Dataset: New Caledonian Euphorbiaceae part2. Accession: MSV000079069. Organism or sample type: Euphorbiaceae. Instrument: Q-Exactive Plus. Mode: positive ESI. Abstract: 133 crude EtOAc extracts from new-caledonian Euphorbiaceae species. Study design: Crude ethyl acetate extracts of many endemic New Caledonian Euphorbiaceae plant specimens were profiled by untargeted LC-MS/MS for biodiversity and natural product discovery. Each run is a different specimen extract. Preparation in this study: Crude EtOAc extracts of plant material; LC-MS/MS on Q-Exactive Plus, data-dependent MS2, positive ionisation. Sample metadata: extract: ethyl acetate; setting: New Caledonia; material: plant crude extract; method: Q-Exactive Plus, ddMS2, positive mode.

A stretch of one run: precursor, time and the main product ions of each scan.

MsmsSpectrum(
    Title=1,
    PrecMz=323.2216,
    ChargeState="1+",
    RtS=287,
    productMz=np.array([55.0549, 63.8871, 69.0704, 81.0704, 93.0702, 95.0859, 97.0651, 109.1015, 121.1013, 179.1070, 221.1536, 277.2160, 305.2108, 306.2148]),
    rel=np.array([5, 11, 5, 11, 6, 10, 7, 6, 8, 6, 27, 42, 100, 9])
)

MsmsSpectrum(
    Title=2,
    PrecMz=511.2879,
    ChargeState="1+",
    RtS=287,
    productMz=np.array([95.0861, 107.0861, 195.0984, 311.1483, 325.1611, 335.2175, 337.1615, 351.1771, 391.2455, 392.2466, 395.2383, 451.2654, 452.2737, 511.2825]),
    rel=np.array([8, 5, 5, 30, 5, 18, 7, 5, 35, 7, 8, 100, 6, 34])
)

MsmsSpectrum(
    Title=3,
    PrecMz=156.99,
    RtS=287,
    productMz=np.array([74.9381, 78.9975, 92.9485, 97.0080, 106.9923, 115.9643, 125.0026, 133.9747]),
    rel=np.array([31, 13, 10, 23, 65, 100, 71, 17])
)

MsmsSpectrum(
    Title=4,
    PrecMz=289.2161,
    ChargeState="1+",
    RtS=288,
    productMz=np.array([55.0549, 81.0704, 93.0702, 95.0859, 105.0702, 107.0858, 119.0857, 121.0649, 133.1013, 135.0804, 161.1325, 163.1117, 177.1273, 261.2210]),
    rel=np.array([63, 50, 52, 45, 81, 78, 75, 77, 51, 44, 49, 42, 100, 50])
)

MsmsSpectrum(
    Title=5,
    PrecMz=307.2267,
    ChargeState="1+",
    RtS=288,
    productMz=np.array([81.0704, 93.0703, 95.0859, 105.0702, 107.0858, 119.0857, 121.0649, 135.0804, 161.1321, 163.1115, 165.1273, 177.1273, 261.2211, 289.2157]),
    rel=np.array([35, 35, 42, 46, 62, 41, 53, 37, 37, 43, 100, 95, 76, 77])
)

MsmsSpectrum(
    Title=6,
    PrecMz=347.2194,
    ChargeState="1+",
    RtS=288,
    productMz=np.array([67.0550, 81.0703, 93.0702, 95.0856, 107.0855, 114.0913, 119.0853, 131.0856, 147.1161, 159.1173, 329.2085, 347.2194]),
    rel=np.array([8, 12, 12, 8, 6, 7, 6, 6, 6, 9, 13, 100])
)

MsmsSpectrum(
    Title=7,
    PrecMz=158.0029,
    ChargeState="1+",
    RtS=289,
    productMz=np.array([55.9351, 74.9380, 76.9334, 78.9975, 97.0079, 102.0916, 106.9922, 115.9642, 117.9596, 125.0026, 128.9507, 133.9747, 135.9453]),
    rel=np.array([12, 9, 5, 18, 30, 4, 95, 24, 12, 100, 14, 4, 7])
)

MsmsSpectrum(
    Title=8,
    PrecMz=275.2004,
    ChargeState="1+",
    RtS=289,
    productMz=np.array([67.0549, 69.0705, 81.0704, 91.0547, 93.0702, 95.0860, 105.0703, 107.0859, 119.0858, 131.0857, 133.1013, 145.1015, 147.1169, 275.2004]),
    rel=np.array([25, 26, 39, 50, 35, 27, 90, 29, 77, 28, 100, 27, 71, 81])
)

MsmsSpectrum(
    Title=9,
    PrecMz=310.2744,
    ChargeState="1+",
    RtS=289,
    productMz=np.array([60.0451, 67.0549, 74.0607, 81.0705, 82.0656, 93.0704, 95.0861, 98.0969, 107.0858, 124.0759, 264.2691, 274.2534, 292.2633, 310.2747]),
    rel=np.array([22, 18, 19, 19, 10, 24, 19, 12, 14, 22, 12, 14, 100, 19])
)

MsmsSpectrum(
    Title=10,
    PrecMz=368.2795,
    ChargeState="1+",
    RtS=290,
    productMz=np.array([67.0549, 81.0703, 88.0397, 93.0703, 95.0858, 118.0502, 140.0706, 152.0705, 182.0814, 304.2635, 322.2738, 332.2580, 350.2690, 368.2807]),
    rel=np.array([24, 20, 30, 41, 23, 20, 17, 21, 40, 23, 86, 24, 100, 17])
)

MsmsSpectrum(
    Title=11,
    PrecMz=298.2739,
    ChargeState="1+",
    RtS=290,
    productMz=np.array([55.0549, 60.0451, 67.0548, 69.0705, 71.0861, 81.0704, 83.0859, 93.0703, 95.0859, 97.1016, 107.0857, 109.1015, 280.2633, 298.2736]),
    rel=np.array([8, 100, 20, 15, 17, 27, 11, 10, 24, 11, 8, 11, 18, 32])
)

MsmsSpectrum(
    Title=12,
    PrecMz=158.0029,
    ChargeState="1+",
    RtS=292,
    productMz=np.array([55.9351, 74.9381, 76.9335, 78.9975, 97.0080, 102.0917, 106.9923, 115.9643, 117.9597, 125.0027, 128.9508, 133.9747, 135.9454]),
    rel=np.array([10, 11, 5, 18, 30, 4, 93, 27, 14, 100, 13, 4, 6])
)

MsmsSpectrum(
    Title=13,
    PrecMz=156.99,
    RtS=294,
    productMz=np.array([74.9381, 78.9976, 92.9485, 97.0079, 106.9922, 115.9643, 125.0026, 133.9747]),
    rel=np.array([30, 11, 10, 18, 57, 100, 60, 17])
)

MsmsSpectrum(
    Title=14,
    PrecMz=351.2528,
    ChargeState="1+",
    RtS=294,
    productMz=np.array([67.0548, 79.0547, 81.0703, 93.0703, 95.0859, 105.0701, 107.0859, 119.0857, 121.1013, 133.1011, 135.1168, 147.1168, 161.1325, 259.2056]),
    rel=np.array([54, 44, 65, 88, 52, 46, 66, 67, 55, 79, 59, 82, 52, 100])
)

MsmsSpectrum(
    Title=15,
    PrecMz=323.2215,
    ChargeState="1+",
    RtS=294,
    productMz=np.array([67.0547, 71.0861, 81.0703, 93.0703, 95.0859, 99.0807, 105.0701, 107.0857, 119.0857, 123.0804, 165.1268, 277.2158, 305.2103, 306.2792]),
    rel=np.array([30, 100, 50, 45, 77, 70, 33, 31, 30, 51, 50, 35, 46, 35])
)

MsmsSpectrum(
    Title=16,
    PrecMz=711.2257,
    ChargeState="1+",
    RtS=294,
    productMz=np.array([164.0793, 175.9727, 239.8907, 263.2786, 269.7373, 711.2241]),
    rel=np.array([4, 4, 4, 5, 4, 100])
)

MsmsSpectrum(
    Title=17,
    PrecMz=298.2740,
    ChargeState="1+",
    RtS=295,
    productMz=np.array([55.0549, 56.0502, 67.0549, 69.0704, 79.0546, 81.0704, 82.0654, 83.0861, 93.0703, 95.0858, 109.1014, 121.1013, 250.2528, 280.2630]),
    rel=np.array([26, 34, 55, 46, 31, 78, 23, 32, 41, 65, 23, 23, 42, 100])
)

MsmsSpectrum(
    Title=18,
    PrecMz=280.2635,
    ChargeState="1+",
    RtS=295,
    productMz=np.array([55.0549, 56.0502, 67.0549, 69.0705, 79.0547, 81.0704, 82.0656, 83.0860, 93.0703, 95.0859, 109.1014, 250.2526, 262.2529, 280.2633]),
    rel=np.array([27, 23, 60, 41, 28, 66, 20, 30, 31, 59, 24, 30, 20, 100])
)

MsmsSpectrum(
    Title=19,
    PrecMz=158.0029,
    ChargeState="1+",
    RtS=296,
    productMz=np.array([55.9351, 72.0449, 74.9381, 76.9335, 78.9975, 97.0079, 102.0916, 106.9922, 115.9643, 117.9596, 125.0026, 128.9508, 133.9747, 135.9453]),
    rel=np.array([10, 5, 11, 4, 18, 31, 5, 94, 30, 15, 100, 13, 5, 6])
)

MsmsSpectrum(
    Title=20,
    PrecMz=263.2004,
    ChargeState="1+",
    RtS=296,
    productMz=np.array([55.0549, 67.0548, 69.0705, 79.0547, 81.0704, 93.0702, 95.0859, 105.0702, 107.0858, 119.0856, 121.1013, 133.1012, 135.1167, 147.1168]),
    rel=np.array([19, 26, 19, 56, 35, 100, 32, 19, 68, 21, 69, 18, 55, 17])
)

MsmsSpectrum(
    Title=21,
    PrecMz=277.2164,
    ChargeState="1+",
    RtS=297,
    productMz=np.array([55.0549, 67.0548, 69.0705, 79.0547, 81.0703, 93.0702, 95.0859, 107.0858, 111.0806, 121.1012, 133.1013, 135.1168, 149.1324, 277.2160]),
    rel=np.array([26, 50, 33, 51, 66, 100, 55, 77, 36, 57, 33, 54, 32, 37])
)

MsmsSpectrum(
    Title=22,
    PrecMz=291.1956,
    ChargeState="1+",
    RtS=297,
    productMz=np.array([57.0342, 71.0861, 81.0704, 91.0546, 93.0701, 95.0860, 99.0808, 105.0703, 109.0651, 131.0854, 135.0804, 151.1117, 175.1114, 291.1949]),
    rel=np.array([58, 100, 38, 35, 34, 39, 89, 32, 34, 37, 54, 32, 32, 51])
)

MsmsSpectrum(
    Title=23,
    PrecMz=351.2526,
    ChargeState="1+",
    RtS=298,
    productMz=np.array([67.0549, 81.0704, 93.0703, 95.0860, 105.0702, 107.0858, 119.0857, 121.1013, 133.1013, 135.1169, 147.1168, 149.1325, 161.1323, 259.2056]),
    rel=np.array([45, 60, 83, 50, 54, 69, 77, 60, 83, 71, 97, 38, 62, 100])
)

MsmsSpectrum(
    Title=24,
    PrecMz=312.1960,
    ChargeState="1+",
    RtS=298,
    productMz=np.array([214.0859, 215.1307, 228.1021, 243.1252, 284.2006, 285.2039, 294.1851, 312.1956]),
    rel=np.array([3, 2, 3, 6, 58, 6, 6, 100])
)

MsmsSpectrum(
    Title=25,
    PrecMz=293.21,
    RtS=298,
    productMz=np.array([57.0706, 63.9170, 67.0548, 81.0703, 85.0653, 93.0702, 95.0497, 95.0859, 107.0859, 109.0651, 119.0857, 151.1117, 152.1149, 293.2105]),
    rel=np.array([13, 7, 5, 10, 9, 7, 6, 8, 6, 5, 6, 100, 7, 9])
)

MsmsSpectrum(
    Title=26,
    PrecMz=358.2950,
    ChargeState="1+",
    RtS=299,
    productMz=np.array([60.0450, 67.0548, 69.0704, 74.0605, 80.0500, 81.0703, 83.0860, 93.0702, 94.0655, 95.0858, 102.0552, 109.1013, 262.2524, 280.2632]),
    rel=np.array([100, 9, 9, 11, 7, 14, 7, 7, 7, 14, 24, 8, 14, 12])
)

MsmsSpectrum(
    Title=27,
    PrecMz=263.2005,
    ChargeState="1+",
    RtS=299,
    productMz=np.array([67.0548, 69.0704, 79.0547, 81.0704, 93.0702, 95.0858, 105.0700, 107.0858, 109.1014, 121.1013, 133.1010, 135.1167, 147.1167, 149.1323]),
    rel=np.array([29, 20, 53, 38, 100, 33, 18, 60, 24, 62, 21, 74, 18, 25])
)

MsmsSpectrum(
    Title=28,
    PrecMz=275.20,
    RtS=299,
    productMz=np.array([63.9414, 81.0704, 91.0546, 93.0702, 95.0859, 105.0701, 107.0858, 119.0856, 131.0854, 133.1012, 145.1012, 147.1167, 159.1169, 275.2007]),
    rel=np.array([40, 35, 55, 30, 31, 83, 29, 92, 29, 100, 38, 72, 30, 96])
)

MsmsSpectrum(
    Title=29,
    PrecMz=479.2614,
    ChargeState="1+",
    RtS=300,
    productMz=np.array([81.0703, 178.1316, 305.2096, 363.2130, 419.2383, 420.2455, 451.2640, 479.2589]),
    rel=np.array([2, 2, 3, 27, 16, 3, 3, 100])
)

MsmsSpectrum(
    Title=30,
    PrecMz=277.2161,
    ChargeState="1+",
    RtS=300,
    productMz=np.array([55.0550, 67.0549, 69.0705, 79.0547, 81.0703, 93.0703, 95.0859, 105.0702, 107.0858, 119.0856, 121.1013, 133.1012, 135.1168, 277.2165]),
    rel=np.array([25, 42, 28, 50, 51, 100, 45, 25, 64, 26, 59, 23, 47, 28])
)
